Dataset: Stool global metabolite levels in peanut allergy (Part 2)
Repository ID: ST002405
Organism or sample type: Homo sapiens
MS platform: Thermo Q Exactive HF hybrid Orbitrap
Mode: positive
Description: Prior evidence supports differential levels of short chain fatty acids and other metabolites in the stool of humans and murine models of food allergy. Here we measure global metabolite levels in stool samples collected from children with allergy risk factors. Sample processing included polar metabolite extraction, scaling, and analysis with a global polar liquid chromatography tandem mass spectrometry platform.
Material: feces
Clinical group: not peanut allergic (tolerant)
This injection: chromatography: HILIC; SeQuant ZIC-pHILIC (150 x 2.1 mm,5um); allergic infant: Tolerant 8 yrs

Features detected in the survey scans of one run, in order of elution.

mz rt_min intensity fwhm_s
239.149 9.96 2.9e5 11
160.578 9.96 2.8e5 12
177.089 9.96 2.2e5 11
262.118 9.96 2.1e5 14
198.076 9.96 2.0e5 14
204.098 9.98 6.3e5 15
234.115 9.98 5.3e5 17
260.114 9.98 5.2e5 16
147.077 9.98 4.3e5 29
219.133 9.98 4.1e5 21
159.655 9.98 4.1e5 17
158.082 9.98 4.0e5 10
160.614 9.98 3.9e5 17
272.132 9.98 3.9e5 12
114.092 9.98 3.5e5 9
122.085 9.98 2.7e5 11
152.128 9.98 2.6e5 9
213.086 9.98 2.6e5 17
191.074 9.98 2.4e5 12
147.115 9.98 2.4e5 17
262.128 9.98 2.1e5 11
235.093 9.98 1.9e5 13
342.138 9.98 1.8e5 28
291.120 9.98 1.7e5 21
107.871 9.98 1.7e5 12
159.055 9.98 1.6e5 10
77.937 9.98 1.6e5 7
159.855 9.98 1.5e5 7
264.144 9.98 1.5e5 29
188.036 10.01 6.3e5 15
328.115 10.01 5.3e5 15
277.091 10.01 3.4e5 27
250.127 10.01 3.3e5 10
166.091 10.01 2.6e5 10
243.096 10.01 2.2e5 16
240.145 10.01 2.1e5 10
312.127 10.01 2.0e5 6
214.090 10.01 2.0e5 38
341.134 10.01 1.9e5 19
203.103 10.01 1.8e5 21
246.097 10.01 1.8e5 21
231.144 10.03 7.7e5 16
220.119 10.03 6.4e5 24
160.113 10.03 6.3e5 9
149.027 10.03 5.0e5 15
219.135 10.03 4.1e5 20
128.071 10.03 3.8e5 22
277.088 10.03 3.2e5 13
268.091 10.03 2.7e5 12
167.052 10.03 2.5e5 9
112.076 10.03 2.2e5 16
130.159 10.03 1.9e5 12
119.090 10.03 1.9e5 21
141.600 10.03 1.6e5 13
191.111 10.06 6.8e5 15
231.146 10.06 6.7e5 18
146.086 10.06 6.0e5 12
159.653 10.06 5.6e5 17
160.616 10.06 5.3e5 15
328.112 10.06 5.2e5 13
172.067 10.06 4.3e5 12
197.090 10.06 4.1e5 13
311.125 10.06 3.6e5 16
272.135 10.06 3.5e5 19
161.100 10.06 3.2e5 10
197.090 10.06 3.0e5 11
190.119 10.06 3.0e5 18
163.079 10.06 2.8e5 13
102.055 10.06 2.8e5 7
243.099 10.06 2.8e5 15
234.109 10.06 2.7e5 6
213.088 10.06 2.6e5 13
179.154 10.06 2.5e5 15
341.136 10.06 2.4e5 6
270.119 10.06 2.2e5 13
308.135 10.06 2.1e5 34
347.227 10.06 2.0e5 12
146.981 10.06 1.6e5 12
146.538 10.06 1.5e5 12
275.125 10.08 9.0e5 16
188.035 10.08 7.2e5 12
259.130 10.08 6.9e5 10
146.150 10.08 3.9e5 18
158.093 10.08 3.1e5 9
176.135 10.08 2.8e5 13
260.114 10.08 2.6e5 6
255.096 10.08 1.9e5 10
292.138 10.08 1.6e5 21
160.165 10.08 1.3e5 10
275.122 10.10 8.5e5 15
206.138 10.10 4.4e5 13
257.084 10.10 3.8e5 14
274.185 10.10 3.0e5 12
274.189 10.10 3.0e5 13
261.146 10.10 2.9e5 12
147.023 10.10 2.8e5 13
284.159 10.10 2.7e5 15
273.115 10.10 2.6e5 23
268.094 10.10 2.1e5 15
324.117 10.10 2.1e5 11
277.141 10.10 2.0e5 17
163.116 10.10 2.0e5 18
171.150 10.10 1.9e5 27
277.067 10.10 1.8e5 14
167.053 10.10 1.8e5 10
320.154 10.10 1.8e5 22
224.092 10.10 1.8e5 15
263.198 10.10 1.7e5 31
344.132 10.10 1.7e5 13
156.066 10.10 1.7e5 14
152.071 10.10 1.6e5 15
227.103 10.10 1.5e5 10
173.165 10.10 1.5e5 20
342.186 10.10 1.3e5 7
206.139 10.13 6.7e5 11
259.128 10.13 6.5e5 15
248.125 10.13 5.9e5 11
217.155 10.13 5.6e5 26
150.059 10.13 3.9e5 9
311.122 10.13 3.2e5 16
225.088 10.13 2.9e5 13
277.138 10.13 2.1e5 17
292.140 10.13 2.1e5 12
326.110 10.13 2.0e5 9
193.090 10.13 1.4e5 6
290.123 10.13 1.3e5 20
286.127 10.13 1.3e5 21
219.098 10.15 6.5e5 10
124.040 10.15 5.9e5 16
348.142 10.15 5.4e5 20
267.132 10.15 3.2e5 20
255.135 10.15 3.0e5 20
174.113 10.15 3.0e5 7
284.162 10.15 2.8e5 17
221.113 10.15 2.3e5 12
324.120 10.15 2.2e5 15
124.040 10.18 6.0e5 10
358.148 10.18 5.6e5 10
348.146 10.18 4.8e5 23
341.183 10.18 4.5e5 15
338.133 10.18 4.4e5 15
248.123 10.18 4.4e5 14
267.135 10.18 3.9e5 18
338.136 10.18 3.8e5 14
141.066 10.18 3.3e5 35
135.056 10.18 2.7e5 9
148.061 10.18 2.3e5 7
112.040 10.18 2.1e5 11
225.086 10.18 1.9e5 15
198.077 10.18 1.6e5 15
326.106 10.18 1.6e5 15
218.048 10.18 1.6e5 14
347.095 10.18 1.3e5 9
297.107 10.18 1.3e5 12
341.180 10.20 4.7e5 21
358.151 10.20 4.6e5 10
221.114 10.20 3.1e5 5
234.096 10.20 1.8e5 39
391.169 10.20 1.5e5 15
158.082 10.20 1.4e5 11
261.110 10.20 1.4e5 29
158.093 10.23 3.9e5 10
307.148 10.23 3.3e5 11
194.102 10.23 2.4e5 33
244.080 10.23 2.1e5 21
112.040 10.23 2.1e5 17
275.137 10.23 2.0e5 15
195.113 10.23 1.7e5 7
286.130 10.23 1.7e5 12
135.102 10.23 1.6e5 8
270.110 10.23 1.4e5 17
217.156 10.25 4.1e5 8
226.070 10.25 3.9e5 14
194.103 10.25 3.5e5 17
145.098 10.25 2.6e5 18
275.133 10.25 2.5e5 19
159.114 10.25 2.3e5 6
234.110 10.25 1.7e5 19
128.071 10.25 1.6e5 19
252.133 10.25 1.5e5 21
172.134 10.25 1.4e5 12
261.107 10.25 1.4e5 41
307.151 10.27 3.5e5 9
258.098 10.27 2.3e5 28
84.081 10.27 1.3e5 16
226.070 10.29 3.0e5 15
141.038 10.29 3.0e5 10
104.091 10.29 2.8e5 15
246.180 10.29 1.9e5 22
153.090 10.29 1.8e5 19
274.094 10.29 1.6e5 19
252.136 10.29 1.6e5 15
150.077 10.31 7.4e5 21
205.090 10.31 6.1e5 12
215.104 10.31 4.1e5 13
258.216 10.31 2.7e5 27
214.072 10.31 2.7e5 16
258.219 10.31 2.7e5 27
272.159 10.31 2.2e5 13
214.070 10.31 2.1e5 17
244.083 10.31 1.9e5 19
246.182 10.31 1.8e5 17
186.077 10.31 1.6e5 19
270.107 10.31 1.6e5 22
199.108 10.31 1.6e5 18
84.045 10.31 1.6e5 11
287.122 10.31 1.5e5 33
342.141 10.31 1.5e5 23
192.123 10.33 9.0e5 23
276.120 10.33 5.1e5 18
351.128 10.33 4.2e5 17
148.061 10.33 3.9e5 17
315.153 10.33 3.3e5 28
258.096 10.33 2.5e5 34
174.113 10.33 2.5e5 19
232.083 10.33 1.7e5 19
205.081 10.33 1.7e5 6
133.106 10.33 1.6e5 16
351.131 10.36 4.2e5 12
272.162 10.36 1.3e5 18
215.102 10.38 3.4e5 14
157.089 10.38 3.4e5 14
315.157 10.38 3.2e5 37
172.072 10.38 1.6e5 12
228.088 10.38 1.6e5 23
312.168 10.38 1.5e5 16
287.125 10.38 1.3e5 32
185.104 10.40 6.7e5 12
100.076 10.40 5.8e5 14
276.118 10.40 5.1e5 17
205.083 10.40 3.1e5 13
195.113 10.40 2.6e5 13
254.122 10.40 2.2e5 17
355.148 10.40 1.9e5 16
117.066 10.40 1.9e5 14
234.098 10.40 1.9e5 58
166.108 10.40 1.7e5 26
204.097 10.40 1.5e5 17
283.140 10.43 7.4e5 13
83.061 10.43 6.9e5 72
119.090 10.43 5.6e5 15
248.112 10.43 3.2e5 22
265.126 10.43 2.1e5 13
263.195 10.43 2.1e5 31
244.148 10.43 2.1e5 15
254.125 10.43 2.0e5 16
188.092 10.43 1.8e5 15
260.125 10.43 1.8e5 20
254.104 10.43 1.8e5 23
312.165 10.43 1.7e5 14
365.180 10.45 5.1e5 16
282.146 10.45 3.8e5 14
158.093 10.45 2.0e5 13
259.091 10.45 2.0e5 14
204.124 10.45 1.7e5 19
171.150 10.45 1.6e5 32
355.152 10.45 1.5e5 17
144.983 10.47 2.7e5 15
208.119 10.47 2.4e5 22
142.074 10.47 2.0e5 13
265.129 10.47 1.9e5 14
310.112 10.47 1.8e5 14
171.088 10.47 1.6e5 14
254.101 10.47 1.4e5 29
200.092 10.47 1.3e5 10
216.087 10.49 8.1e5 15
150.059 10.49 5.1e5 36
365.184 10.49 4.6e5 16
196.108 10.49 4.2e5 14
282.144 10.49 3.8e5 17
394.170 10.49 2.5e5 17
259.094 10.49 2.0e5 14
200.092 10.49 1.9e5 17
98.061 10.49 1.7e5 10
142.074 10.49 1.7e5 15
228.107 10.49 1.5e5 17
178.071 10.49 1.4e5 33
329.147 10.49 1.3e5 18
144.103 10.51 3.0e5 13
228.099 10.51 2.3e5 27
339.157 10.51 2.3e5 14
224.112 10.51 2.1e5 13
177.087 10.51 1.9e5 21
320.147 10.51 1.9e5 17
188.103 10.51 1.8e5 21
260.123 10.51 1.5e5 32
320.144 10.51 1.5e5 24
368.143 10.51 1.4e5 14
310.115 10.51 1.4e5 15
202.095 10.51 1.3e5 17
342.165 10.53 8.3e5 15
364.146 10.53 2.5e5 23
135.102 10.53 2.4e5 19
394.174 10.53 2.1e5 17
228.109 10.53 1.9e5 17
346.195 10.53 1.6e5 15
243.097 10.53 1.6e5 17
192.088 10.53 1.6e5 9
244.128 10.53 1.4e5 25
342.167 10.55 7.3e5 17
364.150 10.55 2.6e5 22
339.153 10.55 2.2e5 17
233.064 10.55 2.1e5 18
244.130 10.55 1.9e5 33
188.104 10.55 1.5e5 17
210.098 10.55 1.4e5 10
268.139 10.55 1.4e5 16
189.087 10.55 1.3e5 15
343.168 10.55 1.3e5 15
187.072 10.58 4.3e5 14
133.106 10.58 1.8e5 19
171.066 10.58 1.3e5 28
178.108 10.60 7.2e5 19
241.129 10.60 4.1e5 22
141.066 10.60 2.9e5 14
104.090 10.60 2.1e5 11
346.199 10.60 1.6e5 15
230.104 10.60 1.5e5 19
233.062 10.60 1.4e5 22
86.061 10.62 7.4e5 12
241.130 10.62 5.1e5 16
301.149 10.62 3.1e5 17
213.099 10.62 2.9e5 48
301.152 10.62 2.8e5 23
187.108 10.62 2.8e5 19
268.142 10.62 1.5e5 12
270.098 10.64 5.8e5 14
104.052 10.64 2.1e5 13
135.102 10.64 2.1e5 7
147.077 10.64 2.0e5 14
97.992 10.64 1.7e5 36
270.096 10.66 4.9e5 16
277.138 10.66 2.7e5 21
128.071 10.66 1.3e5 21
182.093 10.68 7.4e5 14
277.141 10.68 2.8e5 23
147.085 10.68 2.6e5 14
129.066 10.68 2.2e5 13
228.097 10.68 1.8e5 28
204.143 10.68 1.7e5 15
254.078 10.68 1.6e5 18
254.076 10.68 1.6e5 17
270.180 10.68 1.4e5 26
114.092 10.71 7.0e5 42
224.113 10.71 5.9e5 22
144.983 10.71 2.7e5 28
180.087 10.71 1.8e5 33
258.107 10.71 1.8e5 18
174.088 10.73 3.5e5 15
233.151 10.75 3.1e5 18
120.042 10.75 2.8e5 6
144.103 10.75 1.3e5 12
195.113 10.77 6.0e5 13
224.114 10.77 5.7e5 16
120.089 10.77 4.5e5 7
238.130 10.77 2.3e5 55
272.125 10.77 2.1e5 29
128.071 10.77 2.1e5 9
130.160 10.77 2.0e5 13
270.183 10.77 1.6e5 18
263.161 10.77 1.6e5 13
274.186 10.81 5.4e5 19
251.131 10.81 4.4e5 16
198.098 10.81 3.5e5 19
180.087 10.81 3.0e5 7
233.149 10.81 2.7e5 18
218.103 10.81 2.1e5 18
348.142 10.83 5.3e5 13
202.108 10.83 4.1e5 27
198.097 10.83 3.7e5 21
190.071 10.83 3.4e5 20
282.157 10.83 3.1e5 20
232.119 10.83 2.7e5 19
252.106 10.83 2.6e5 22
272.123 10.83 1.8e5 29
120.080 10.83 1.6e5 17
282.096 10.83 1.4e5 12
263.159 10.83 1.4e5 16
268.119 10.83 1.4e5 15
274.188 10.85 6.7e5 13
236.112 10.85 4.0e5 22
282.155 10.85 4.0e5 16
238.127 10.85 1.9e5 44
175.072 10.85 1.9e5 12
234.078 10.85 1.7e5 13
120.114 10.85 1.4e5 15
132.077 10.85 1.4e5 9
262.139 10.85 1.3e5 17
159.077 10.85 1.3e5 7
236.114 10.88 5.6e5 26
233.114 10.88 5.0e5 29
348.146 10.88 4.9e5 17
184.061 10.88 4.5e5 13
180.087 10.88 3.1e5 15
232.117 10.88 3.0e5 15
130.087 10.88 2.4e5 17
321.131 10.88 2.1e5 15
162.599 10.88 2.0e5 9
321.127 10.88 2.0e5 16
263.122 10.88 1.9e5 19
